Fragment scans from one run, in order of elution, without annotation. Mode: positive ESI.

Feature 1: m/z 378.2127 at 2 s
97.079 [6514]
99.035 [6510]
101.069 [1499]
111.139 [1978]
115.043 [6256]
123.130 [3744]
141.089 [2547]
157.147 [6611]
231.089 [1403]
248.233 [4955]
320.241 [1227]
343.235 [2109]
360.200 [7968]
361.223 [10000]

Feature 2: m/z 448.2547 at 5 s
97.059 [1083]
109.126 [1373]
113.084 [1375]
115.061 [1776]
123.041 [1472]
157.067 [1425]
169.106 [3057]
318.168 [3745]
371.086 [1241]
385.219 [1417]
413.275 [3054]
430.339 [3542]
431.189 [10000]
448.249 [3140]

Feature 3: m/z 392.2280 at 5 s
97.066 [1238]
99.119 [2583]
111.087 [1145]
113.074 [2222]
115.135 [1510]
123.127 [1376]
127.120 [829]
157.125 [1873]
280.189 [1102]
329.110 [1403]
341.314 [879]
357.223 [3079]
374.260 [4685]
375.218 [10000]

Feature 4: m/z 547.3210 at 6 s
374.345 [1428]
416.460 [1077]
417.256 [5230]
427.271 [1529]
449.151 [1549]
459.328 [1535]
487.306 [3312]
489.366 [1664]
503.243 [1981]
512.234 [3185]
528.731 [4298]
529.464 [10000]
530.326 [6813]
538.464 [1135]

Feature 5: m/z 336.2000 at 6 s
97.065 [7074]
100.862 [2718]
101.059 [3979]
123.080 [4665]
127.860 [2875]
131.071 [3605]
133.826 [2510]
161.844 [3384]
164.107 [5202]
196.247 [2617]
222.148 [5858]
276.189 [2529]
318.212 [10000]
323.914 [3719]

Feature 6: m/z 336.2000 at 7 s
101.084 [891]
115.118 [1473]
123.141 [1122]
131.159 [1118]
157.079 [1764]
222.216 [1502]
248.211 [1095]
276.181 [1220]
278.211 [1647]
300.263 [984]
301.182 [1384]
308.097 [871]
318.208 [10000]
319.146 [5354]

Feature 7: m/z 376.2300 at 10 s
97.017 [1018]
99.023 [3442]
101.113 [617]
113.031 [708]
115.040 [759]
141.112 [559]
157.021 [4292]
169.158 [754]
183.189 [515]
215.011 [530]
299.176 [483]
341.109 [3696]
358.258 [1552]
359.170 [10000]

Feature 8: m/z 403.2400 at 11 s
255.109 [1850]
271.148 [1447]
283.251 [2441]
305.165 [1405]
329.182 [3074]
341.369 [1220]
343.238 [2926]
345.158 [1459]
357.283 [1403]
358.234 [1222]
367.256 [2168]
368.202 [1913]
385.107 [9624]
386.242 [10000]

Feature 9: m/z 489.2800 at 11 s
299.130 [1129]
329.268 [1126]
359.327 [1957]
369.162 [1862]
391.163 [1043]
401.020 [2690]
429.297 [1258]
430.978 [2639]
445.269 [1225]
453.287 [1269]
454.302 [2040]
471.165 [10000]
472.282 [8592]
480.804 [7181]

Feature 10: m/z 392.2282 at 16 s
97.090 [1865]
99.134 [2417]
111.053 [881]
112.992 [1892]
115.062 [1583]
123.099 [1132]
127.123 [924]
157.066 [1820]
171.133 [1021]
280.231 [1077]
357.178 [3396]
374.207 [5542]
375.176 [10000]
392.224 [6118]

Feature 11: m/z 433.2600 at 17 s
111.112 [818]
113.111 [652]
123.074 [870]
303.143 [1156]
320.923 [1074]
322.876 [870]
356.007 [624]
373.201 [1329]
375.180 [588]
387.290 [768]
391.342 [555]
398.316 [833]
415.226 [5498]
416.219 [10000]

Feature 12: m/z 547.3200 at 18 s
329.237 [1545]
417.189 [5917]
427.307 [2068]
448.660 [1686]
449.302 [1519]
459.233 [1857]
487.270 [2711]
489.297 [2978]
503.360 [2126]
511.275 [1555]
512.318 [2639]
528.619 [3536]
529.309 [10000]
530.272 [7948]

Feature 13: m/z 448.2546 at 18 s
97.079 [1523]
109.117 [1077]
113.119 [916]
115.142 [1632]
123.051 [1020]
141.134 [1168]
157.067 [1340]
169.155 [2935]
318.226 [2944]
371.255 [1583]
385.241 [1120]
413.334 [2766]
430.258 [2467]
431.242 [10000]

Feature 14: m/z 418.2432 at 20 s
265.211 [1114]
275.132 [1721]
289.285 [909]
331.252 [1749]
342.300 [1862]
345.058 [1093]
359.216 [2781]
361.421 [1254]
363.343 [1287]
373.285 [1599]
374.369 [986]
384.220 [1382]
401.207 [9976]
402.217 [10000]

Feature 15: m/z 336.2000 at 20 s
97.065 [10000]
115.075 [4442]
123.080 [6710]
124.085 [4177]
138.092 [3897]
164.109 [7154]
183.090 [4097]
211.884 [3581]
222.147 [5625]
234.757 [4398]
315.679 [3430]
318.210 [8599]
327.844 [3674]
330.909 [3977]

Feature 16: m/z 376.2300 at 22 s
99.040 [3223]
111.129 [802]
113.149 [1126]
115.134 [730]
123.144 [784]
157.096 [4712]
169.216 [829]
246.275 [690]
299.166 [1065]
301.256 [598]
316.326 [491]
341.106 [3914]
358.393 [2244]
359.186 [10000]

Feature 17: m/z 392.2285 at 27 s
97.049 [1998]
98.970 [2457]
111.028 [1339]
113.043 [2988]
115.037 [1578]
123.155 [924]
125.037 [1084]
141.160 [972]
157.063 [2906]
169.073 [880]
341.226 [898]
357.169 [3622]
374.329 [6207]
375.170 [10000]

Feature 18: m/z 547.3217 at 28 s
417.333 [5598]
427.278 [2000]
449.137 [2354]
459.074 [1447]
471.298 [1576]
473.345 [1235]
487.177 [3328]
489.174 [3029]
503.002 [1168]
511.388 [1642]
512.348 [3257]
528.756 [3948]
529.405 [10000]
530.257 [6820]

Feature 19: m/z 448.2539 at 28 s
97.058 [1812]
99.009 [1569]
113.059 [1393]
115.078 [1678]
123.124 [1433]
141.111 [1459]
157.156 [1256]
169.094 [2340]
204.105 [1033]
318.238 [3215]
371.274 [1036]
413.204 [3110]
430.160 [2859]
431.178 [10000]

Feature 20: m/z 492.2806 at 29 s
113.077 [1239]
123.158 [1726]
141.029 [1065]
157.171 [1956]
181.141 [1047]
362.202 [4567]
415.320 [1131]
425.211 [1169]
429.314 [1092]
432.302 [3517]
457.091 [5710]
473.329 [1089]
474.376 [9110]
475.292 [10000]

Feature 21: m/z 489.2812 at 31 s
169.086 [649]
359.194 [942]
369.058 [571]
391.065 [582]
401.175 [811]
429.237 [1197]
431.402 [1113]
443.211 [697]
445.323 [624]
454.277 [1014]
471.244 [5625]
472.326 [4160]
480.800 [4626]
489.280 [10000]

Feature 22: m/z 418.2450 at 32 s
270.989 [997]
275.197 [1044]
289.286 [786]
331.235 [786]
342.237 [742]
357.384 [1005]
359.317 [1783]
373.259 [1508]
374.250 [910]
375.228 [1953]
383.392 [1091]
384.323 [2404]
401.266 [10000]
402.195 [5337]

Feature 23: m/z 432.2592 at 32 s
303.222 [681]
321.124 [822]
335.212 [735]
345.259 [702]
373.267 [1003]
375.257 [891]
382.433 [805]
387.373 [933]
389.009 [739]
390.243 [684]
397.341 [852]
398.214 [881]
415.313 [5669]
416.266 [10000]

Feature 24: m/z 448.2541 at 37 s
97.087 [1281]
99.100 [1488]
109.017 [1278]
111.010 [986]
115.025 [1564]
123.116 [1281]
157.119 [1732]
169.157 [2837]
187.092 [1013]
318.156 [3420]
371.233 [1125]
413.185 [2507]
430.291 [2539]
431.182 [10000]

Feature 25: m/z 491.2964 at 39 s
111.124 [914]
113.065 [1537]
115.084 [999]
123.097 [1856]
125.167 [892]
139.103 [1033]
157.167 [2053]
362.233 [3443]
429.154 [896]
432.336 [1861]
457.304 [3309]
474.360 [10000]
475.232 [8011]
483.679 [888]

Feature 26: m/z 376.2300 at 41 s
97.058 [1263]
99.069 [3557]
111.106 [657]
113.056 [925]
115.012 [611]
123.072 [542]
157.033 [4463]
169.176 [604]
299.148 [590]
313.166 [797]
331.265 [623]
341.208 [3918]
358.316 [1838]
359.186 [10000]

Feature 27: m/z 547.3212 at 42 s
343.221 [1140]
359.311 [1207]
417.340 [4328]
427.309 [1182]
449.197 [2106]
459.296 [1982]
487.098 [2496]
489.317 [2117]
501.426 [1817]
503.308 [1517]
512.260 [2645]
528.639 [2567]
529.518 [10000]
530.329 [4328]

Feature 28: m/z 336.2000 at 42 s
97.064 [8308]
204.135 [5588]
217.233 [3846]
222.149 [10000]
227.832 [3878]
278.077 [4011]
308.734 [3658]
318.166 [6023]
318.207 [9258]
318.243 [4674]
325.906 [5032]

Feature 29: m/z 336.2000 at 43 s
101.113 [1322]
115.143 [658]
222.274 [835]
232.152 [560]
248.259 [568]
269.290 [641]
274.193 [574]
276.223 [1273]
278.305 [1293]
290.241 [577]
292.179 [458]
301.350 [692]
318.274 [10000]
319.264 [2658]

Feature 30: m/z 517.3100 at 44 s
123.031 [1714]
271.276 [2109]
300.257 [2798]
311.211 [1865]
313.149 [2140]
327.191 [1748]
329.259 [1768]
387.261 [6472]
419.146 [2476]
457.353 [3250]
459.307 [2801]
482.372 [2981]
499.205 [10000]
500.339 [9251]

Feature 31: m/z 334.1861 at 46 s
99.090 [3710]
101.062 [4660]
109.063 [3483]
111.121 [2831]
113.105 [2985]
115.118 [3483]
123.116 [2602]
149.119 [2391]
167.099 [2518]
169.032 [2993]
171.098 [4710]
299.242 [1962]
316.238 [8813]
317.179 [10000]

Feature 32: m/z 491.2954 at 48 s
111.152 [1083]
113.077 [1234]
123.006 [1486]
125.017 [984]
139.054 [1093]
157.119 [2375]
215.178 [1096]
304.119 [1060]
362.152 [5332]
429.209 [1377]
432.176 [3401]
457.284 [4287]
474.260 [10000]
475.186 [9961]

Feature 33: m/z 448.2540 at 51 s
97.075 [1169]
99.080 [1753]
109.064 [1221]
113.070 [1661]
115.081 [1763]
123.088 [1240]
141.124 [1262]
157.030 [1882]
169.072 [2715]
318.223 [3953]
371.276 [1398]
413.311 [2915]
430.360 [2571]
431.236 [10000]

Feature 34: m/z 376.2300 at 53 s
97.136 [1302]
99.030 [3677]
115.093 [486]
125.116 [491]
141.123 [506]
157.077 [5498]
169.102 [647]
246.160 [627]
299.223 [692]
313.236 [657]
331.215 [843]
341.195 [4058]
358.233 [2412]
359.151 [10000]

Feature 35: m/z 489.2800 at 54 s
283.122 [1092]
359.169 [2133]
369.346 [910]
401.274 [2065]
412.288 [1114]
415.205 [1125]
429.154 [1822]
431.299 [1600]
445.306 [1967]
453.303 [1111]
454.304 [2376]
471.215 [10000]
472.259 [8611]
480.834 [8178]

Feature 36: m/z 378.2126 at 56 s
99.122 [5215]
101.138 [1218]
111.142 [3174]
113.140 [2157]
115.096 [3186]
141.101 [2668]
142.053 [1335]
157.076 [4028]
248.134 [3662]
318.142 [1274]
343.254 [1953]
360.267 [5220]
361.201 [6597]
378.216 [10000]

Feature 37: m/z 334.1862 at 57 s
97.083 [3466]
101.090 [3991]
113.084 [2309]
115.094 [3191]
123.133 [1813]
149.164 [2803]
157.044 [1788]
167.035 [1898]
169.150 [2564]
171.119 [2662]
271.275 [1150]
299.212 [1356]
316.297 [4271]
317.230 [10000]

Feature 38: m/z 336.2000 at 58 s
97.064 [6369]
101.060 [7014]
115.075 [6013]
123.080 [8643]
135.022 [4690]
190.163 [3825]
194.037 [4753]
204.138 [7609]
262.162 [4824]
318.209 [10000]

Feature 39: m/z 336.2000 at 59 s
97.100 [748]
101.025 [764]
113.072 [809]
141.149 [1078]
189.111 [734]
222.204 [1298]
276.195 [1716]
278.155 [1389]
285.150 [750]
294.228 [802]
300.222 [1169]
301.166 [2048]
318.251 [10000]
319.197 [6209]

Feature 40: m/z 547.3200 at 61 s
359.331 [1439]
417.267 [5728]
427.285 [2235]
459.275 [2158]
470.320 [1287]
471.374 [1627]
487.229 [2452]
489.397 [2055]
503.470 [2067]
511.476 [1501]
512.421 [3903]
528.663 [3233]
529.390 [10000]
530.357 [8851]

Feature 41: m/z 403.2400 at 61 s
183.094 [811]
255.166 [1737]
271.210 [1484]
283.243 [1220]
305.151 [1891]
326.216 [940]
329.322 [1029]
343.231 [1446]
345.197 [803]
357.027 [1454]
367.321 [1286]
368.311 [836]
385.226 [10000]
386.232 [9182]

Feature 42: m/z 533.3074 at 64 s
329.235 [1271]
403.328 [4519]
435.206 [2073]
445.439 [1739]
459.262 [1636]
473.295 [2702]
475.364 [1660]
489.174 [1553]
497.477 [1280]
498.366 [2576]
515.220 [10000]
516.317 [8036]
524.953 [7040]
525.576 [1152]

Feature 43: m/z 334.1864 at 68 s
97.068 [2927]
99.128 [1356]
101.013 [2344]
109.069 [1321]
113.060 [2227]
115.127 [1808]
123.144 [1387]
157.162 [1276]
169.042 [2234]
171.188 [2074]
204.188 [1366]
299.179 [2404]
316.146 [3103]
317.128 [10000]

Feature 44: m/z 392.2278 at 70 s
99.078 [2661]
113.153 [2639]
115.040 [1577]
123.111 [1053]
157.038 [2351]
169.218 [980]
262.198 [1000]
329.280 [1455]
332.215 [1109]
341.181 [1144]
357.158 [3389]
374.163 [5430]
375.243 [10000]
392.226 [8335]

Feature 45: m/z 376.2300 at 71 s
97.132 [1359]
99.037 [3245]
111.095 [665]
115.045 [696]
125.123 [674]
140.930 [622]
157.006 [5498]
169.172 [1091]
171.100 [675]
299.174 [591]
313.055 [748]
341.237 [4905]
358.318 [2388]
359.181 [10000]

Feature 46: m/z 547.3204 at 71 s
359.237 [1288]
417.248 [4869]
449.193 [1599]
459.345 [1758]
470.403 [1962]
473.324 [1960]
487.222 [2515]
489.164 [1924]
503.399 [1544]
511.405 [1649]
512.339 [3573]
528.630 [4040]
529.389 [10000]
530.300 [6894]

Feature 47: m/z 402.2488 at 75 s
123.075 [1034]
255.108 [1232]
271.228 [1207]
283.179 [2983]
305.098 [1218]
326.346 [1136]
329.204 [2925]
343.268 [2488]
357.252 [1959]
358.291 [1440]
367.345 [1294]
368.280 [1946]
385.211 [10000]
386.233 [9653]

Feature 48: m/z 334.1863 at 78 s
99.101 [1223]
101.126 [3394]
115.155 [2235]
149.026 [1387]
157.105 [1718]
167.159 [1670]
169.061 [3315]
171.063 [2852]
204.182 [1104]
274.169 [1349]
298.347 [1300]
299.146 [1660]
316.214 [3611]
317.146 [10000]

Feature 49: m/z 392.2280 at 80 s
113.102 [2053]
115.092 [1336]
123.128 [937]
125.139 [794]
157.102 [2455]
171.100 [1339]
280.181 [789]
329.243 [1346]
332.219 [1124]
333.196 [762]
341.219 [942]
357.227 [2599]
374.305 [4748]
375.173 [10000]

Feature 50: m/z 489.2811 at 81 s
211.083 [884]
283.175 [885]
359.223 [1911]
369.194 [925]
385.143 [927]
391.048 [1093]
401.305 [1497]
431.202 [1761]
453.299 [1011]
454.263 [2333]
471.206 [10000]
472.231 [8782]
480.853 [6340]
483.424 [1762]

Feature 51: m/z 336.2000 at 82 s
99.044 [3172]
101.059 [3875]
115.076 [5168]
123.081 [7068]
131.071 [4044]
135.869 [3144]
137.096 [4617]
161.119 [4886]
164.106 [4541]
185.919 [2991]
204.137 [3854]
222.148 [6567]
318.206 [10000]
318.243 [6015]

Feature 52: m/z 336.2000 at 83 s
99.028 [982]
101.120 [1255]
111.106 [1309]
123.160 [773]
222.216 [1656]
224.101 [822]
248.218 [1587]
273.220 [1077]
276.137 [1574]
277.203 [1026]
278.191 [924]
301.025 [1440]
318.230 [10000]
319.159 [4636]

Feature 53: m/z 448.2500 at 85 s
99.107 [1663]
109.078 [879]
113.142 [1582]
115.143 [1598]
141.077 [1299]
157.073 [1495]
169.108 [2974]
301.216 [992]
318.177 [3533]
371.239 [1194]
385.238 [1100]
413.302 [2338]
430.361 [3242]
431.236 [10000]

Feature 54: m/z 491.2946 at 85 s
111.087 [1735]
113.120 [1897]
123.074 [2432]
125.131 [1514]
157.128 [2989]
169.155 [1359]
362.269 [4938]
404.252 [1279]
415.320 [2158]
432.204 [5614]
457.263 [6012]
473.748 [2336]
474.507 [10000]
475.260 [9096]

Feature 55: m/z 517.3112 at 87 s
269.177 [1151]
327.210 [1375]
387.239 [2967]
397.199 [1216]
419.124 [1920]
429.288 [1550]
443.351 [1347]
457.277 [1596]
459.230 [2611]
473.283 [1126]
481.323 [1250]
482.334 [1925]
499.226 [10000]
500.286 [5350]

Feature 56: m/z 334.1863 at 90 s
99.069 [1366]
111.112 [1739]
113.123 [1875]
115.072 [1837]
141.084 [1016]
149.110 [1658]
157.142 [1836]
167.144 [1853]
169.149 [1730]
171.154 [2876]
215.170 [1182]
299.324 [1779]
316.170 [6158]
317.205 [10000]

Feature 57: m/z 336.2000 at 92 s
99.052 [809]
115.132 [995]
121.123 [814]
123.131 [653]
164.131 [1030]
169.167 [625]
181.210 [631]
185.190 [603]
276.179 [1557]
285.249 [873]
300.274 [1115]
301.179 [1169]
318.239 [10000]
319.196 [3549]

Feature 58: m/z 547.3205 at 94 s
415.273 [1167]
416.445 [1283]
417.341 [4461]
449.130 [1659]
459.376 [1800]
470.359 [1771]
487.333 [2660]
489.408 [1492]
501.392 [1268]
511.262 [1252]
512.359 [3770]
528.658 [1878]
529.428 [10000]
530.285 [6416]

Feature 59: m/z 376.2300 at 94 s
97.074 [867]
99.025 [3286]
109.144 [585]
113.150 [873]
114.998 [619]
123.126 [621]
140.927 [541]
157.059 [5308]
169.127 [523]
171.144 [549]
299.148 [626]
341.176 [3728]
358.239 [1997]
359.199 [10000]

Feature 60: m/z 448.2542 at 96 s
97.135 [1229]
99.066 [1536]
115.099 [1536]
123.037 [1351]
141.085 [1178]
157.030 [1124]
169.117 [3174]
204.135 [1108]
318.312 [3591]
371.318 [1387]
397.366 [1036]
413.238 [3035]
430.486 [2820]
431.241 [10000]

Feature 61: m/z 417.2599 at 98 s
99.086 [1053]
111.136 [632]
113.126 [704]
123.105 [529]
139.115 [483]
141.122 [560]
157.087 [696]
181.168 [442]
341.290 [1852]
358.223 [580]
373.337 [773]
383.204 [2986]
400.258 [2607]
401.209 [10000]

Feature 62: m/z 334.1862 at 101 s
97.092 [3027]
99.097 [1086]
101.054 [2242]
111.062 [1719]
113.152 [1671]
115.019 [2303]
141.110 [1010]
149.106 [1370]
157.189 [1296]
167.112 [1483]
169.161 [2352]
171.141 [2112]
316.315 [3679]
317.198 [10000]

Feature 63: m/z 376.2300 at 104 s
97.100 [1305]
99.034 [3528]
111.115 [591]
113.037 [1216]
123.063 [781]
157.084 [5332]
169.087 [1050]
246.106 [623]
299.236 [1014]
313.169 [590]
341.169 [3799]
358.419 [2600]
359.172 [10000]
376.232 [3340]

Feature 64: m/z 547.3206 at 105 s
303.231 [1446]
359.310 [1168]
374.329 [1131]
417.256 [6116]
430.965 [1678]
433.234 [1209]
449.130 [1427]
459.442 [1384]
487.435 [2812]
489.230 [3375]
512.417 [2803]
528.786 [3484]
529.442 [10000]
530.356 [7690]

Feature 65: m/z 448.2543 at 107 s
97.112 [1172]
99.048 [1794]
109.038 [1416]
113.018 [1455]
115.051 [1606]
123.058 [1853]
157.138 [1515]
169.092 [3213]
204.173 [1158]
318.183 [3958]
371.217 [1835]
413.221 [3459]
430.493 [2915]
431.230 [10000]

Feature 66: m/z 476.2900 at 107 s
111.128 [464]
113.045 [934]
123.061 [806]
157.115 [798]
303.162 [442]
346.338 [872]
399.235 [753]
413.210 [683]
416.441 [427]
425.338 [459]
441.194 [1898]
457.240 [471]
458.445 [1923]
459.260 [10000]

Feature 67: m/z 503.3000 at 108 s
97.065 [2288]
99.044 [1488]
123.041 [1950]
125.851 [1423]
133.087 [2111]
181.084 [1698]
195.099 [1781]
197.080 [2451]
246.908 [1209]
255.119 [1665]
264.269 [8809]
280.263 [1555]
491.745 [1300]
503.303 [10000]

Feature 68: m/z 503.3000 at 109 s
286.232 [1127]
371.162 [1962]
373.237 [2461]
405.148 [1320]
415.202 [1960]
443.323 [2627]
445.164 [1463]
457.270 [1255]
459.322 [1768]
467.207 [1226]
468.204 [2257]
485.210 [10000]
486.262 [7022]
494.656 [1039]

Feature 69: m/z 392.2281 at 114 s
99.031 [2234]
101.121 [891]
111.121 [1384]
113.126 [2434]
115.069 [1321]
123.090 [1321]
149.107 [826]
157.067 [1891]
171.148 [847]
329.120 [939]
341.120 [1069]
357.163 [3438]
374.225 [6592]
375.158 [10000]

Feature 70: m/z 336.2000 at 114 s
97.065 [7606]
99.044 [4554]
101.060 [4638]
138.092 [4240]
164.107 [5194]
204.140 [5605]
219.103 [3010]
222.149 [6100]
299.954 [3670]
318.171 [3525]
318.209 [10000]

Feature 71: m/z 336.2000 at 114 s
95.041 [1109]
97.062 [1219]
99.067 [913]
113.040 [942]
115.087 [1304]
123.029 [1269]
204.057 [1269]
222.221 [1827]
276.221 [1126]
277.298 [776]
300.294 [1445]
301.129 [728]
318.219 [10000]
319.232 [3205]

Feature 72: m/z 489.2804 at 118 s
287.113 [1024]
359.302 [1929]
385.166 [1119]
391.171 [1313]
401.231 [1005]
412.197 [872]
429.240 [1892]
431.375 [1337]
443.393 [992]
453.379 [1660]
454.383 [1870]
471.375 [10000]
472.258 [9566]
480.865 [8498]

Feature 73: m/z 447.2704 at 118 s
97.016 [1335]
99.100 [1417]
109.117 [1096]
111.085 [1016]
113.081 [1194]
115.057 [1584]
123.112 [1414]
157.102 [1404]
169.058 [3010]
204.109 [1102]
318.203 [3638]
413.254 [2615]
430.479 [3242]
431.278 [10000]

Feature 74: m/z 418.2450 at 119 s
123.146 [950]
233.079 [905]
275.188 [1953]
321.252 [967]
341.934 [878]
345.194 [1333]
359.225 [3074]
361.247 [917]
373.274 [1919]
375.314 [989]
383.296 [2284]
384.313 [2141]
401.293 [10000]
402.270 [9287]

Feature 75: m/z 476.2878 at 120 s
347.135 [1234]
377.218 [888]
379.085 [950]
389.313 [1206]
400.248 [917]
417.350 [2036]
419.187 [1493]
431.312 [1190]
433.306 [1359]
441.292 [1376]
442.240 [1039]
458.340 [1156]
459.293 [10000]
460.230 [8711]

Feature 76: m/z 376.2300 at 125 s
97.125 [1208]
99.006 [4373]
109.075 [703]
113.033 [1147]
115.129 [596]
141.041 [663]
157.067 [5518]
169.091 [910]
299.119 [808]
313.210 [719]
316.298 [804]
341.139 [3613]
358.392 [2172]
359.179 [10000]

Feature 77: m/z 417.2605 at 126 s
97.087 [521]
111.087 [463]
113.065 [713]
123.163 [446]
157.075 [759]
171.094 [423]
213.130 [416]
341.269 [1036]
355.295 [513]
358.258 [561]
383.201 [1892]
400.288 [2185]
401.229 [10000]
409.453 [1080]

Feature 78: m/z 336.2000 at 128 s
99.136 [674]
110.969 [750]
115.118 [811]
123.075 [1215]
162.078 [852]
248.267 [959]
275.293 [713]
276.213 [2265]
278.198 [981]
285.168 [632]
300.162 [1014]
301.143 [942]
318.208 [10000]
319.179 [4971]

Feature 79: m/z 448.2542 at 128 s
97.087 [1447]
99.131 [1552]
109.068 [934]
111.100 [1061]
113.014 [1129]
115.087 [1537]
123.083 [981]
157.027 [1259]
169.096 [3188]
318.219 [3291]
370.978 [1129]
413.265 [2803]
430.350 [3018]
431.244 [10000]

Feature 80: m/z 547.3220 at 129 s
417.284 [2966]
427.144 [1047]
449.210 [1066]
459.373 [939]
487.278 [1586]
489.211 [1482]
503.352 [1307]
511.254 [880]
512.255 [1836]
515.380 [900]
528.684 [1809]
529.478 [7905]
530.305 [4658]
538.821 [10000]

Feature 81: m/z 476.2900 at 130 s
113.033 [611]
123.117 [774]
141.126 [417]
157.115 [673]
346.157 [939]
354.992 [537]
399.216 [698]
441.256 [1387]
457.342 [523]
458.432 [1772]
459.248 [10000]
467.074 [2284]
468.223 [3113]
476.291 [1575]

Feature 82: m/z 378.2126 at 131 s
97.120 [655]
99.063 [1307]
111.073 [558]
113.002 [728]
115.044 [660]
123.090 [651]
157.127 [935]
236.810 [657]
273.773 [798]
316.687 [484]
354.911 [1428]
360.281 [1285]
361.188 [1593]
369.378 [10000]

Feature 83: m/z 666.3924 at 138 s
631.336 [1188]
648.414 [801]
649.371 [10000]
657.577 [1035]

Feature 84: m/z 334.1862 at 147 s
97.131 [1523]
101.080 [4067]
115.047 [2537]
123.049 [1677]
141.122 [1049]
149.145 [2031]
157.128 [1283]
167.105 [1722]
171.089 [3195]
299.313 [1127]
302.105 [1207]
306.363 [1641]
316.213 [6215]
317.200 [10000]

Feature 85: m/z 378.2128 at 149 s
97.084 [5241]
99.066 [7629]
101.054 [2993]
111.034 [4089]
113.108 [4630]
123.135 [4183]
141.093 [4804]
157.135 [6227]
231.043 [1634]
247.997 [5886]
314.176 [1527]
360.242 [8024]
361.160 [10000]
369.809 [2598]

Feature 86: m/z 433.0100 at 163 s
104.992 [5112]
133.086 [1299]
177.112 [317]
186.996 [10000]
268.915 [729]
268.999 [1742]
415.253 [264]

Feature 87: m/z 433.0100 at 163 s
268.991 [10000]
351.007 [1545]
373.175 [366]
415.314 [4172]
416.293 [1646]

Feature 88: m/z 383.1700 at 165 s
123.042 [3839]
137.091 [4968]
179.084 [1999]
181.094 [1850]
195.177 [1959]
237.140 [1826]
251.132 [2749]
253.076 [10000]
295.143 [6622]
301.187 [8777]
309.183 [2506]
323.138 [4782]
325.226 [2271]
365.259 [8410]

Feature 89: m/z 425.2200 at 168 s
123.042 [2045]
137.057 [819]
181.084 [1225]
195.100 [536]
209.079 [635]
223.094 [859]
237.110 [1183]
253.105 [475]
261.071 [1128]
293.136 [473]
295.152 [1270]
337.162 [567]
365.193 [882]
425.215 [10000]

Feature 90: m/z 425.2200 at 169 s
123.059 [3857]
137.045 [2793]
181.079 [3080]
222.977 [2646]
237.125 [4008]
251.134 [2749]
253.193 [2865]
293.159 [3080]
295.160 [10000]
337.198 [4941]
343.126 [6954]
351.267 [2662]
365.145 [7312]
407.210 [9215]

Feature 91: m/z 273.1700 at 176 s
101.137 [765]
173.088 [734]
177.105 [569]
189.005 [579]
199.026 [1242]
203.226 [691]
213.070 [1955]
215.105 [1337]
227.196 [3313]
231.191 [1396]
241.248 [795]
245.268 [821]
255.179 [10000]
256.184 [3433]

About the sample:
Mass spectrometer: LTQ Velos ETD
Run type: pooled QC
Method: LC-MS/MS lipidomics, positive mode
Project: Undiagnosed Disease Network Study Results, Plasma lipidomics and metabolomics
